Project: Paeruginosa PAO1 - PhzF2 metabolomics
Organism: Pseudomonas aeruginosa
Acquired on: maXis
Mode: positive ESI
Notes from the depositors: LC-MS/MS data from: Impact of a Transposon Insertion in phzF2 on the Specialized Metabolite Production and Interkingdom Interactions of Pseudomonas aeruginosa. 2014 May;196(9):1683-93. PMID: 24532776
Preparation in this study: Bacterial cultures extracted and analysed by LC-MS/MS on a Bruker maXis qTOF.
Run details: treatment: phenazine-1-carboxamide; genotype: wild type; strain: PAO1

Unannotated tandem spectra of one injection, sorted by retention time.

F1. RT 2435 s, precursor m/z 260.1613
175.0631 [1.00]
260.1653 [0.93]
176.0653 [0.28]
188.0699 [0.16]
146.0604 [0.15]
147.0696 [0.12]
189.0773 [0.10]
162.0512 [0.08]
200.0676 [0.07]
133.0541 [0.05]
202.0870 [0.05]
118.0632 [0.04]
130.0627 [0.04]
104.0490 [0.04]

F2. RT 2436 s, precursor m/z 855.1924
357.0683 [1.00]
356.0703 [0.95]
373.0990 [0.71]
355.0733 [0.64]
372.1029 [0.63]
431.0911 [0.57]
445.1206 [0.56]
371.0982 [0.49]
429.0869 [0.42]
223.0650 [0.39]
790.5253 [0.32]
361.0230 [0.31]
446.1269 [0.31]
295.1072 [0.30]

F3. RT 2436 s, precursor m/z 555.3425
409.2931 [1.00]
211.1329 [0.82]
357.1903 [0.66]
385.2201 [0.45]
410.2976 [0.41]
239.1641 [0.29]
187.0600 [0.23]
358.1892 [0.16]
169.0452 [0.14]
411.2953 [0.10]
552.6309 [0.10]
157.0240 [0.08]
411.3518 [0.08]
281.1809 [0.07]

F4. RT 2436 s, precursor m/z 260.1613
175.0639 [1.00]
260.1651 [0.94]
176.0670 [0.17]
147.0673 [0.13]
130.0630 [0.10]
188.0716 [0.09]
146.0651 [0.08]
162.0604 [0.07]
189.0759 [0.07]
104.0512 [0.07]
172.0713 [0.05]
124.0388 [0.04]
190.0889 [0.04]
177.0669 [0.04]

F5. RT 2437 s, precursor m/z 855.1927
355.0712 [1.00]
356.0746 [0.69]
357.0696 [0.67]
371.1019 [0.59]
372.1010 [0.50]
445.1219 [0.43]
223.0672 [0.38]
184.0724 [0.36]
373.0983 [0.35]
790.5359 [0.30]
430.0841 [0.27]
447.1310 [0.23]
226.9509 [0.23]
431.0919 [0.23]

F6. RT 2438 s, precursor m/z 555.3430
409.2925 [1.00]
211.1317 [0.90]
357.1902 [0.79]
358.1937 [0.28]
385.2213 [0.25]
239.1635 [0.24]
410.3004 [0.17]
187.0585 [0.13]
169.0472 [0.11]
127.0381 [0.08]
281.0045 [0.08]
171.0583 [0.07]
240.1623 [0.07]
313.1811 [0.07]

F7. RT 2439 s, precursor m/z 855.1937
355.0692 [1.00]
371.1022 [0.89]
373.0995 [0.78]
372.1058 [0.64]
357.0715 [0.53]
356.0731 [0.39]
297.0838 [0.38]
184.0760 [0.35]
447.1130 [0.28]
223.0606 [0.26]
301.0612 [0.24]
514.8871 [0.24]
790.5287 [0.24]
852.6816 [0.24]

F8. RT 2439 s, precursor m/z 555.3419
409.2951 [1.00]
211.1319 [0.80]
357.1926 [0.79]
385.2184 [0.41]
410.3015 [0.25]
358.1929 [0.23]
239.1647 [0.22]
169.0455 [0.19]
226.9520 [0.12]
386.2242 [0.11]
187.0593 [0.09]
257.1702 [0.08]
296.3301 [0.08]
553.3872 [0.08]

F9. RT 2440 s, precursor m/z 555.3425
555.3500 [1.00]
409.2939 [0.74]
211.1308 [0.59]
357.1878 [0.58]
410.2964 [0.20]
169.0504 [0.13]
187.0548 [0.12]
212.1329 [0.11]
239.1619 [0.09]
385.2219 [0.09]
288.1915 [0.08]
358.1977 [0.08]
552.6279 [0.08]
223.0673 [0.06]

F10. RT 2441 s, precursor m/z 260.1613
175.0632 [1.00]
260.1646 [0.89]
176.0677 [0.12]
189.0760 [0.12]
147.0684 [0.12]
188.0723 [0.10]
130.0648 [0.07]
146.0594 [0.05]
148.0743 [0.05]
187.0563 [0.03]
231.1727 [0.03]
202.0882 [0.03]
172.0759 [0.03]
186.0559 [0.03]

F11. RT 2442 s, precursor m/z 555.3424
555.3488 [1.00]
211.1315 [0.59]
357.1870 [0.45]
409.2927 [0.40]
358.1926 [0.23]
169.0480 [0.20]
385.2226 [0.17]
410.2953 [0.10]
189.0998 [0.08]
473.3643 [0.08]
213.1279 [0.07]
553.3820 [0.07]
386.2215 [0.07]
158.9653 [0.07]

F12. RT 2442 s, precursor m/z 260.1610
175.0630 [1.00]
260.1641 [0.76]
176.0677 [0.21]
188.0696 [0.14]
147.0693 [0.11]
146.0581 [0.10]
186.0575 [0.07]
189.0750 [0.06]
130.0701 [0.04]
206.1696 [0.04]
133.0475 [0.04]
177.0804 [0.04]
131.0698 [0.04]
162.0541 [0.04]

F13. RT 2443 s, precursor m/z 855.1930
371.1031 [1.00]
355.0701 [0.77]
356.0724 [0.63]
184.0731 [0.58]
373.0990 [0.55]
358.0691 [0.43]
372.1010 [0.38]
226.9514 [0.35]
429.0885 [0.34]
431.0934 [0.33]
430.0860 [0.30]
298.0854 [0.30]
445.1210 [0.30]
790.5398 [0.29]

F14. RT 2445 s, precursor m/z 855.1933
855.2059 [1.00]
371.1021 [0.13]
355.0694 [0.09]
447.1206 [0.06]
184.0748 [0.05]
357.0669 [0.05]
299.0650 [0.04]
281.0493 [0.04]
429.0877 [0.04]
372.1041 [0.04]
226.9517 [0.04]
498.9050 [0.04]
223.0632 [0.03]
358.0706 [0.03]

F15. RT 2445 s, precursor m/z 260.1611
175.0637 [1.00]
176.0672 [0.21]
147.0692 [0.19]
189.0786 [0.12]
146.0613 [0.07]
188.0717 [0.06]
195.0887 [0.05]
118.0667 [0.04]
104.0652 [0.04]
161.0483 [0.04]
163.0632 [0.04]
174.0564 [0.04]
134.0590 [0.03]
168.0494 [0.03]

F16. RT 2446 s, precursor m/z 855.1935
855.2053 [1.00]
355.0694 [0.08]
357.0734 [0.08]
371.0960 [0.06]
356.0693 [0.06]
184.0739 [0.05]
431.0914 [0.05]
359.0266 [0.05]
226.9570 [0.04]
373.0964 [0.03]
372.1031 [0.03]
445.1262 [0.03]
297.0858 [0.03]
223.0659 [0.03]

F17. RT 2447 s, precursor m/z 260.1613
175.0639 [1.00]
188.0704 [0.22]
147.0688 [0.19]
189.0759 [0.15]
176.0682 [0.12]
130.0674 [0.10]
146.0621 [0.08]
258.1437 [0.07]
170.0569 [0.05]
120.0455 [0.05]
118.0655 [0.04]
134.0592 [0.04]
190.0835 [0.04]
244.1391 [0.04]

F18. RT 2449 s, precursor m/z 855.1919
855.2036 [1.00]
357.0704 [0.07]
356.0689 [0.07]
373.0959 [0.07]
372.1028 [0.06]
429.0904 [0.06]
371.0999 [0.05]
360.0266 [0.05]
358.0707 [0.04]
355.0655 [0.04]
431.0857 [0.04]
226.9515 [0.04]
430.9199 [0.04]
445.1176 [0.04]

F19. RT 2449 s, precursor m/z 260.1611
175.0625 [1.00]
260.1639 [0.78]
188.0713 [0.29]
176.0662 [0.16]
147.0682 [0.14]
146.0593 [0.09]
189.0763 [0.07]
162.0552 [0.06]
132.0471 [0.05]
184.0806 [0.04]
186.0528 [0.04]
190.0799 [0.04]
131.0687 [0.04]
200.1054 [0.04]

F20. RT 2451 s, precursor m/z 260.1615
260.1647 [1.00]
175.0633 [0.75]
176.0687 [0.19]
147.0678 [0.12]
188.0708 [0.11]
130.0661 [0.07]
146.0590 [0.06]
133.0477 [0.04]
187.0592 [0.04]
103.0533 [0.03]
105.0509 [0.03]
142.1783 [0.03]
162.0486 [0.03]
100.9088 [0.03]

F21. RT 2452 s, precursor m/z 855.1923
356.0695 [1.00]
355.0720 [0.99]
371.0993 [0.97]
373.0992 [0.88]
184.0760 [0.86]
372.1032 [0.78]
357.0725 [0.76]
430.0835 [0.50]
446.1157 [0.48]
432.0897 [0.45]
225.0601 [0.43]
358.0732 [0.43]
359.0256 [0.41]
224.0695 [0.40]

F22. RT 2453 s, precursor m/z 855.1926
356.0706 [1.00]
371.0976 [0.71]
373.0996 [0.64]
355.0713 [0.60]
372.1023 [0.55]
431.0753 [0.45]
184.0746 [0.40]
297.0761 [0.34]
239.0971 [0.30]
226.9550 [0.29]
225.0574 [0.28]
281.0459 [0.28]
299.0573 [0.28]
357.0747 [0.27]

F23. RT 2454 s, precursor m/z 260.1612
175.0636 [1.00]
260.1644 [0.60]
188.0703 [0.18]
176.0698 [0.15]
146.0608 [0.10]
133.0524 [0.08]
186.0560 [0.05]
144.0791 [0.05]
177.0734 [0.05]
132.0497 [0.04]
147.0671 [0.04]
148.0708 [0.04]
202.0838 [0.04]
162.0566 [0.03]

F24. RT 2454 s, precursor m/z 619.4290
619.4373 [1.00]
349.2071 [0.07]
616.5702 [0.06]
164.9171 [0.05]
135.0067 [0.05]
239.2355 [0.05]
336.9298 [0.05]
555.2243 [0.05]
348.9480 [0.05]
226.9583 [0.04]
294.9331 [0.04]
617.4585 [0.04]

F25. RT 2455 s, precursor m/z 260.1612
175.0634 [1.00]
188.0710 [0.15]
176.0666 [0.13]
146.0596 [0.13]
147.0683 [0.12]
189.0779 [0.09]
186.0533 [0.05]
190.0867 [0.04]
192.0876 [0.04]
204.1336 [0.04]
130.0644 [0.04]
104.0527 [0.04]
118.0671 [0.04]
145.0982 [0.04]

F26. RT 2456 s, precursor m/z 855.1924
371.1038 [1.00]
356.0728 [0.82]
357.0677 [0.48]
355.0733 [0.47]
372.1096 [0.42]
498.9034 [0.42]
362.9287 [0.37]
223.0639 [0.36]
373.1056 [0.35]
301.0613 [0.34]
281.0606 [0.31]
429.0947 [0.30]
431.0919 [0.26]
342.0198 [0.26]

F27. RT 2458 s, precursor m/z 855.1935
855.2057 [1.00]
371.1041 [0.09]
373.0931 [0.08]
184.0720 [0.07]
431.0896 [0.05]
374.0959 [0.05]
372.1032 [0.04]
224.0650 [0.04]
355.0695 [0.04]
357.0704 [0.04]
790.5218 [0.04]
185.0757 [0.04]
297.0811 [0.03]
299.0639 [0.03]

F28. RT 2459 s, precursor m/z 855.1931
855.2024 [1.00]
373.0970 [0.10]
371.1022 [0.09]
355.0662 [0.07]
357.0640 [0.05]
431.0824 [0.05]
184.0714 [0.05]
356.0670 [0.05]
429.0891 [0.04]
374.1017 [0.04]
372.0987 [0.04]
430.0840 [0.03]
223.0647 [0.03]
226.9508 [0.03]

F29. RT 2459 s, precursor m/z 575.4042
575.4109 [1.00]
437.2285 [0.05]
573.4089 [0.05]
158.9674 [0.05]
225.1025 [0.03]
295.1484 [0.03]
301.2050 [0.03]
210.0759 [0.03]
405.2157 [0.03]
438.2504 [0.03]
311.9134 [0.03]
362.9254 [0.02]

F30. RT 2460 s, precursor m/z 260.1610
260.1649 [1.00]
175.0622 [0.76]
176.0659 [0.14]
188.0710 [0.11]
146.0593 [0.10]
147.0679 [0.09]
158.0603 [0.05]
186.0569 [0.04]
162.0548 [0.04]
134.0606 [0.04]
104.0566 [0.04]
230.2508 [0.04]
107.9522 [0.04]
214.1184 [0.04]

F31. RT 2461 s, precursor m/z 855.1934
855.2059 [1.00]
184.0726 [0.12]
372.1025 [0.08]
371.1039 [0.06]
355.0701 [0.06]
373.1001 [0.06]
357.0668 [0.04]
356.0714 [0.04]
223.0660 [0.04]
224.0697 [0.03]
447.1172 [0.03]
359.0258 [0.03]
299.0764 [0.03]
222.0858 [0.03]

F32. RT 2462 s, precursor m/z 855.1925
357.0750 [1.00]
373.0983 [0.99]
355.0720 [0.93]
371.1058 [0.82]
374.1076 [0.73]
226.9566 [0.65]
362.9302 [0.65]
446.1248 [0.56]
431.0880 [0.49]
282.0580 [0.48]
447.1190 [0.44]
447.9139 [0.41]
184.0738 [0.40]
853.6066 [0.40]

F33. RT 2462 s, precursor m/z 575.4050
573.4105 [1.00]
373.2338 [0.87]
226.9519 [0.80]
300.2044 [0.70]
413.2705 [0.67]
141.1142 [0.63]
158.9639 [0.63]
437.2423 [0.53]

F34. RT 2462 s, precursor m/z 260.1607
175.0643 [1.00]
146.0617 [0.15]
188.0719 [0.15]
176.0673 [0.14]
186.0559 [0.10]
189.0724 [0.07]
144.0821 [0.06]
147.0690 [0.06]
176.0248 [0.04]
123.0821 [0.04]
174.0518 [0.03]
202.0977 [0.03]
200.1137 [0.03]
119.0783 [0.03]

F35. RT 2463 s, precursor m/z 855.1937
355.0718 [1.00]
356.0684 [0.80]
372.1089 [0.78]
429.0836 [0.74]
371.1017 [0.68]
357.0739 [0.66]
242.9234 [0.37]
184.0804 [0.36]
431.0826 [0.33]
446.1215 [0.33]
223.0712 [0.32]
374.0987 [0.31]
447.1136 [0.31]
373.0980 [0.30]

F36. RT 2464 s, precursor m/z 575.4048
573.4103 [1.00]
373.2400 [0.75]
158.9687 [0.72]
437.2473 [0.69]
131.1014 [0.67]
319.1635 [0.58]
395.2488 [0.53]
572.4592 [0.53]
371.1536 [0.47]
572.4142 [0.42]
438.2384 [0.39]

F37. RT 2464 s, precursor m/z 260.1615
260.1653 [1.00]
175.0643 [0.75]
147.0694 [0.15]
188.0725 [0.15]
189.0753 [0.12]
176.0691 [0.11]
146.0590 [0.08]
202.0862 [0.07]
174.0609 [0.06]
161.0505 [0.05]
133.0552 [0.04]
159.0587 [0.04]
172.0715 [0.04]
203.0932 [0.03]

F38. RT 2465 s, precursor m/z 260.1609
175.0634 [1.00]
176.0679 [0.18]
188.0735 [0.12]
174.0547 [0.10]
147.0689 [0.10]
189.0785 [0.08]
204.1057 [0.04]
119.0715 [0.03]
132.0443 [0.03]
159.0663 [0.03]
202.0813 [0.03]
163.0532 [0.03]
158.9484 [0.03]
241.0632 [0.03]

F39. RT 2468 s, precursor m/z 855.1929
356.0741 [1.00]
371.1027 [0.57]
357.0742 [0.55]
355.0720 [0.48]
226.9519 [0.38]
430.9273 [0.37]
184.0753 [0.36]
430.0863 [0.36]
373.0971 [0.34]
372.1012 [0.33]
300.0581 [0.30]
431.0874 [0.29]
790.5280 [0.27]
223.0640 [0.25]

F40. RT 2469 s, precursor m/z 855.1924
184.0745 [1.00]
361.0266 [0.85]
355.0734 [0.59]
431.0872 [0.51]
242.9268 [0.48]
371.1003 [0.41]
372.1124 [0.40]
447.1150 [0.39]
357.0703 [0.38]
226.9562 [0.36]
227.9536 [0.35]
298.0789 [0.33]
299.0691 [0.33]
853.2250 [0.33]

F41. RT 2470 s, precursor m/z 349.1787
347.2913 [1.00]
262.1499 [0.66]

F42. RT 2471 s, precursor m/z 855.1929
371.1035 [1.00]
431.0888 [0.89]
356.0717 [0.61]
184.0747 [0.57]
429.0860 [0.54]
357.0703 [0.49]
373.1021 [0.48]
372.1091 [0.41]
355.0734 [0.39]
378.8977 [0.39]
358.0665 [0.38]
225.0462 [0.37]
362.9311 [0.34]
299.0749 [0.33]

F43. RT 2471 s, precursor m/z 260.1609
175.0627 [1.00]
147.0700 [0.19]
188.0731 [0.17]
176.0681 [0.14]
186.0549 [0.12]
202.0856 [0.12]
189.0791 [0.10]
130.0677 [0.08]
146.0604 [0.07]
119.0716 [0.05]
190.0807 [0.04]
216.1090 [0.04]
129.0583 [0.04]
133.0896 [0.04]

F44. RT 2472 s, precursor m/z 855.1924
355.0692 [1.00]
371.1058 [0.88]
372.1009 [0.62]
226.9503 [0.60]
356.0738 [0.58]
146.9845 [0.53]
299.0797 [0.49]
362.9243 [0.44]
415.0428 [0.44]
790.5347 [0.44]
297.0764 [0.42]
504.1076 [0.41]
358.0826 [0.40]
430.0873 [0.36]

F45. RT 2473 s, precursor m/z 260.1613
175.0640 [1.00]
188.0731 [0.22]
147.0679 [0.16]
146.0587 [0.12]
186.0585 [0.12]
189.0757 [0.12]
176.0664 [0.07]
190.0823 [0.07]
118.0676 [0.06]
142.0629 [0.05]
203.0933 [0.05]
187.0531 [0.04]
134.0594 [0.04]
238.8430 [0.04]

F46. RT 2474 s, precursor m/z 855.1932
355.0710 [1.00]
226.9511 [0.79]
357.0676 [0.77]
371.1059 [0.73]
184.0741 [0.63]
359.0338 [0.56]
447.9048 [0.47]
356.0763 [0.46]
299.0629 [0.42]
373.0947 [0.41]
447.1181 [0.37]
430.0934 [0.35]
213.0100 [0.33]
361.0276 [0.32]

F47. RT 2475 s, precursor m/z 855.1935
371.1043 [1.00]
355.0692 [0.69]
445.1260 [0.54]
378.9073 [0.51]
373.1008 [0.48]
299.0652 [0.43]
372.0988 [0.42]
184.0706 [0.41]
294.9442 [0.40]
790.5273 [0.36]
357.0786 [0.31]
374.0804 [0.31]
429.0914 [0.30]
446.8769 [0.28]

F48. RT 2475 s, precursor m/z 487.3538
485.3450 [1.00]
485.2911 [0.63]
226.9443 [0.58]
205.0869 [0.44]
217.9247 [0.38]
422.2182 [0.38]
447.3489 [0.38]
158.9670 [0.37]
350.1866 [0.37]
349.1796 [0.25]

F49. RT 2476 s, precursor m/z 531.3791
226.9531 [1.00]
209.0525 [0.76]
445.3492 [0.76]
193.0584 [0.64]
394.3062 [0.64]
515.4554 [0.64]
529.3609 [0.61]
327.1264 [0.58]
327.2163 [0.58]
443.2243 [0.58]
464.3591 [0.58]
394.2192 [0.48]
393.2109 [0.42]

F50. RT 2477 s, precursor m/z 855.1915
356.0774 [1.00]
184.0734 [0.82]
355.0687 [0.72]
226.9504 [0.62]
297.0732 [0.44]
300.0675 [0.44]
371.1010 [0.42]
445.1182 [0.42]
361.0266 [0.38]
281.0507 [0.37]
362.9272 [0.37]
446.8883 [0.35]
301.0585 [0.29]
185.0646 [0.28]

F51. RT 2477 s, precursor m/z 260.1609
175.0631 [1.00]
176.0698 [0.21]
146.0614 [0.16]
186.0560 [0.12]
188.0706 [0.10]
189.0784 [0.07]
147.0699 [0.06]
162.0569 [0.05]
119.0757 [0.04]
231.1129 [0.04]
135.1202 [0.04]
174.2271 [0.03]
174.0539 [0.03]
176.1034 [0.03]

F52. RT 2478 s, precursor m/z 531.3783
226.9487 [1.00]
394.3030 [0.58]
235.1726 [0.46]
301.1488 [0.46]
281.1046 [0.44]
195.0087 [0.42]
211.0644 [0.42]
349.2057 [0.40]
174.9894 [0.38]
178.9996 [0.38]
211.0933 [0.38]
214.1842 [0.38]
228.1606 [0.38]
248.1632 [0.38]

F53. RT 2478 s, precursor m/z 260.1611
175.0637 [1.00]
188.0717 [0.27]
176.0724 [0.19]
147.0683 [0.15]
189.0786 [0.12]
176.0325 [0.06]
186.0521 [0.06]
200.1159 [0.05]
190.0811 [0.05]
146.0602 [0.04]
131.0763 [0.04]
94.9867 [0.04]
118.0627 [0.04]
174.0512 [0.04]

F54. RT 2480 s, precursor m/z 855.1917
355.0710 [1.00]
430.9130 [0.83]
167.0539 [0.80]
185.0814 [0.76]
371.1020 [0.74]
242.9258 [0.67]
790.5725 [0.63]
447.9138 [0.61]
184.0755 [0.57]
514.8656 [0.56]
373.0999 [0.52]
356.0729 [0.50]
300.0722 [0.48]
852.6866 [0.44]

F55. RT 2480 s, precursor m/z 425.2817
425.2875 [1.00]
167.1079 [0.07]
315.1218 [0.07]
305.1650 [0.06]
222.0541 [0.06]
149.0444 [0.06]
273.1410 [0.06]
189.0163 [0.05]
316.1197 [0.05]
423.2230 [0.05]
281.1700 [0.05]
385.2285 [0.05]
357.1506 [0.04]

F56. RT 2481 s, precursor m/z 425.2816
315.1204 [1.00]
167.1060 [0.88]
189.0146 [0.55]
281.1807 [0.53]
391.1908 [0.51]
323.1503 [0.49]
195.1027 [0.47]
361.2341 [0.45]
309.2821 [0.43]
261.1617 [0.41]
321.1446 [0.41]
322.1431 [0.41]
423.2074 [0.41]
149.0937 [0.39]

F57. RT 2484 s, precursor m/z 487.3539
158.9660 [1.00]
361.1211 [0.62]
349.1792 [0.59]
251.1034 [0.54]
389.2115 [0.51]
389.2900 [0.51]
255.2479 [0.49]
485.3368 [0.46]
422.2343 [0.44]

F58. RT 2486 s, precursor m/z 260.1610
175.0637 [1.00]
189.0766 [0.17]
176.0695 [0.15]
186.0544 [0.14]
188.0719 [0.12]
146.0606 [0.10]
133.0503 [0.09]
130.0670 [0.07]
147.0680 [0.07]
66.0202 [0.05]
148.0721 [0.05]
190.0825 [0.05]
158.0591 [0.04]
163.0557 [0.04]

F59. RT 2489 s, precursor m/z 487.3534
487.3607 [1.00]
485.3466 [0.12]
158.9659 [0.08]
221.1152 [0.05]
421.2257 [0.05]
485.3900 [0.05]
171.0138 [0.05]
239.1005 [0.05]
421.2666 [0.05]
282.2787 [0.04]
135.0000 [0.04]

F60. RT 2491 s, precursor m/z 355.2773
355.2819 [1.00]
296.2895 [0.11]
109.0991 [0.08]
113.0820 [0.07]
340.3508 [0.05]

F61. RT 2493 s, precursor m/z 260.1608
175.0647 [1.00]
176.0680 [0.25]
188.0735 [0.15]
146.0618 [0.12]
147.0712 [0.11]
186.0627 [0.11]
162.0565 [0.08]
134.0571 [0.05]
161.0437 [0.05]
138.1279 [0.05]
146.8422 [0.05]
258.1508 [0.05]
190.0783 [0.04]
104.0554 [0.04]

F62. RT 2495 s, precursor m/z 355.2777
296.2939 [1.00]
99.0679 [0.52]
209.1730 [0.52]
287.2376 [0.41]

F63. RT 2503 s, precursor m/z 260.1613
175.0638 [1.00]
260.1649 [0.79]
147.0682 [0.11]
176.0670 [0.11]
188.0697 [0.11]
186.0536 [0.08]
146.0620 [0.07]
190.0859 [0.05]
177.0730 [0.03]
130.0639 [0.03]
173.0872 [0.03]
204.1055 [0.03]
157.0463 [0.03]
187.0580 [0.03]

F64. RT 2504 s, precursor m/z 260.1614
260.1630 [1.00]
175.0617 [0.71]
176.0666 [0.18]
147.0683 [0.16]
188.0698 [0.15]
186.0539 [0.09]
146.0581 [0.07]
158.0622 [0.07]
134.0606 [0.06]
130.0636 [0.04]
111.0293 [0.04]
189.0794 [0.04]
194.1556 [0.04]
117.0571 [0.03]

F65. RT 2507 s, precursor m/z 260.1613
260.1640 [1.00]
175.0631 [0.99]
188.0715 [0.21]
176.0681 [0.19]
189.0758 [0.14]
147.0696 [0.10]
146.0622 [0.09]
186.0579 [0.08]
174.0575 [0.08]
163.0606 [0.06]
119.0865 [0.05]
175.0230 [0.05]
161.0735 [0.04]
130.0667 [0.04]

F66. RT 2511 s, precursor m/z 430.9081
158.9644 [1.00]
233.1144 [0.62]
429.3191 [0.28]
234.1120 [0.20]
90.9778 [0.17]
226.9500 [0.16]
171.0216 [0.09]
223.1303 [0.09]
310.2810 [0.09]
261.1439 [0.08]
150.0469 [0.07]
234.1456 [0.07]
311.2976 [0.07]
410.3238 [0.07]

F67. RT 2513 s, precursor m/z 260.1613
175.0630 [1.00]
146.0607 [0.19]
176.0682 [0.18]
147.0701 [0.14]
188.0718 [0.13]
129.0555 [0.07]
175.0915 [0.07]
148.0746 [0.07]
130.0650 [0.07]
202.0825 [0.06]
242.1539 [0.05]
104.0490 [0.04]
108.0520 [0.04]
177.0704 [0.04]

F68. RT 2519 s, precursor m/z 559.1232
216.9256 [1.00]
288.0211 [0.97]
226.9461 [0.90]
358.0565 [0.76]
420.3217 [0.76]
228.0197 [0.72]
375.0800 [0.72]
357.0582 [0.69]
544.0300 [0.69]
303.2231 [0.66]
305.0193 [0.66]
543.2095 [0.66]
356.0607 [0.52]
557.4393 [0.48]

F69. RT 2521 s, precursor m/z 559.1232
356.0776 [1.00]
357.0704 [1.00]
302.0605 [0.90]
226.0541 [0.74]
223.0687 [0.69]
224.0667 [0.62]
315.1410 [0.62]
275.2250 [0.57]
353.2788 [0.57]
301.2007 [0.52]
557.3969 [0.52]
557.5669 [0.52]
299.0709 [0.50]
165.0834 [0.48]

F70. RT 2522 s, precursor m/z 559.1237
357.0693 [1.00]
225.0559 [0.74]
223.0597 [0.68]
358.0705 [0.58]
226.9528 [0.49]
421.2298 [0.49]
249.1503 [0.42]
283.0569 [0.40]
356.0681 [0.38]
299.1157 [0.37]
207.0334 [0.35]
299.0623 [0.35]
544.8679 [0.35]
141.1137 [0.34]

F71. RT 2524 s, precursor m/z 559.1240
357.0679 [1.00]
225.0616 [0.96]
224.0656 [0.93]
287.0009 [0.91]
300.0641 [0.87]
356.0697 [0.83]
223.0630 [0.65]
299.0623 [0.59]
358.0712 [0.59]

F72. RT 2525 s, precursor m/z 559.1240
357.0710 [1.00]
300.0640 [0.84]
301.0620 [0.75]
356.0740 [0.75]
225.0577 [0.63]
224.0639 [0.60]

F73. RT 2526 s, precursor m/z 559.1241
223.0651 [1.00]
299.0599 [0.59]
357.0702 [0.57]

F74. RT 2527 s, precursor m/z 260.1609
175.0638 [1.00]
176.0676 [0.24]
188.0719 [0.19]
147.0673 [0.11]
189.0745 [0.11]
174.0566 [0.11]
146.0603 [0.09]
202.0844 [0.07]
200.1070 [0.05]
177.0679 [0.05]
160.1137 [0.04]
173.1004 [0.04]
134.0600 [0.04]
159.0687 [0.04]

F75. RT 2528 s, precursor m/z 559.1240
559.1313 [1.00]
357.0708 [0.01]
227.0449 [0.01]
223.0585 [0.01]
225.0519 [0.01]
209.0304 [0.01]
158.9621 [0.01]
301.0601 [0.01]
358.0656 [0.01]
300.0677 [0.01]
343.0301 [0.01]

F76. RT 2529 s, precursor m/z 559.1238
559.1302 [1.00]
223.0648 [0.02]
225.0582 [0.02]
355.0677 [0.01]
286.0046 [0.01]
141.1132 [0.01]
360.0696 [0.01]
517.3013 [0.01]
557.4280 [0.01]
218.0824 [0.01]
354.2602 [0.01]
287.0052 [0.01]
357.0681 [0.01]
359.2099 [0.01]

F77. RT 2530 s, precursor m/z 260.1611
175.0625 [1.00]
260.1647 [0.79]
188.0703 [0.19]
147.0688 [0.13]
186.0556 [0.11]
146.0585 [0.07]
176.0680 [0.06]
162.0525 [0.05]
202.0852 [0.04]
231.1302 [0.04]
159.0455 [0.04]
174.8884 [0.04]
133.0531 [0.03]
189.0774 [0.03]

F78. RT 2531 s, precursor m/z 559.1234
559.1302 [1.00]
224.0630 [0.03]
355.0801 [0.02]
356.0797 [0.02]
341.1796 [0.02]
191.0900 [0.02]
301.0675 [0.02]
358.0690 [0.02]
492.4268 [0.02]
226.9773 [0.02]
287.0121 [0.01]
357.0647 [0.01]

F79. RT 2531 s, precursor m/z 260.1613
175.0625 [1.00]
260.1645 [0.70]
176.0663 [0.11]
146.0598 [0.10]
188.0691 [0.07]
130.0690 [0.07]
147.0665 [0.07]
186.0567 [0.04]
119.0709 [0.03]
142.0642 [0.03]
204.0962 [0.03]
133.0543 [0.03]
144.0811 [0.03]
177.0750 [0.03]

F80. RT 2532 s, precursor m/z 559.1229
556.3115 [1.00]
392.0517 [0.69]
163.1467 [0.66]
372.2453 [0.66]
472.1675 [0.66]
413.2523 [0.63]
226.9494 [0.59]
515.4498 [0.59]
557.3897 [0.59]
357.0661 [0.56]

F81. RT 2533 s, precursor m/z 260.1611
175.0631 [1.00]
176.0680 [0.20]
188.0711 [0.16]
189.0729 [0.14]
146.0608 [0.10]
147.0665 [0.09]
133.0513 [0.05]
192.0647 [0.05]
258.1941 [0.05]
174.0576 [0.05]
186.0491 [0.05]
133.0844 [0.04]
177.0701 [0.04]
190.0894 [0.04]

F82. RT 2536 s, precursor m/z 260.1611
175.0639 [1.00]
147.0701 [0.25]
188.0704 [0.23]
176.0665 [0.16]
146.0600 [0.12]
174.0558 [0.08]
172.0742 [0.06]
186.0564 [0.06]
118.0649 [0.04]
105.0354 [0.04]
161.0539 [0.04]
200.1078 [0.04]
202.0858 [0.04]
115.0489 [0.04]

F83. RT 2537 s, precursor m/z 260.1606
175.0629 [1.00]
176.0674 [0.21]
188.0694 [0.15]
147.0681 [0.08]
189.0788 [0.07]
162.0539 [0.06]
174.9228 [0.04]
202.0847 [0.04]
203.0866 [0.04]
177.0674 [0.03]
190.0854 [0.03]
134.0634 [0.03]
130.0634 [0.03]
148.0691 [0.03]

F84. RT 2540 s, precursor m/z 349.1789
138.0155 [1.00]

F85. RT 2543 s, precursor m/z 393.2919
264.2697 [1.00]
393.2963 [0.78]
149.0220 [0.59]
184.0733 [0.59]
262.0977 [0.51]
370.7898 [0.49]
237.1124 [0.46]

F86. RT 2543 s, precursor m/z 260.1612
260.1638 [1.00]
175.0643 [0.76]
188.0709 [0.35]
176.0692 [0.20]
147.0691 [0.16]
186.0551 [0.08]
146.0632 [0.06]
189.0784 [0.06]
172.0765 [0.04]
240.2827 [0.04]
130.0673 [0.04]
177.0775 [0.04]
162.0526 [0.04]
257.1319 [0.04]

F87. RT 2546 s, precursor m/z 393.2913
349.1867 [1.00]
391.1951 [0.74]
254.2419 [0.68]
282.1821 [0.68]
264.2688 [0.65]
319.1810 [0.65]
149.0209 [0.48]

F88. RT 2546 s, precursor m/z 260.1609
175.0639 [1.00]
176.0685 [0.20]
147.0696 [0.16]
188.0708 [0.13]
146.0615 [0.11]
186.0541 [0.05]
200.0761 [0.04]
170.0999 [0.04]
200.1058 [0.04]
47.9515 [0.04]
133.0550 [0.04]
172.0739 [0.04]
159.0666 [0.04]
192.1618 [0.04]

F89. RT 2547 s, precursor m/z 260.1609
175.0638 [1.00]
176.0685 [0.23]
147.0688 [0.15]
146.0598 [0.08]
202.0797 [0.08]
189.0715 [0.08]
188.0732 [0.07]
133.0503 [0.06]
148.0684 [0.06]
119.0746 [0.05]
162.0556 [0.05]
186.0506 [0.05]
146.8130 [0.04]
157.0513 [0.04]

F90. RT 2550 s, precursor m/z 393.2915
149.0229 [1.00]
291.0713 [0.37]
237.1118 [0.36]
137.0963 [0.34]
391.1953 [0.34]
207.1045 [0.32]
287.1664 [0.32]
393.2924 [0.25]

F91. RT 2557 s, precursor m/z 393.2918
264.2729 [1.00]
333.1944 [0.51]
122.9267 [0.49]
109.0625 [0.42]
172.1198 [0.42]
149.0243 [0.40]
391.1965 [0.40]
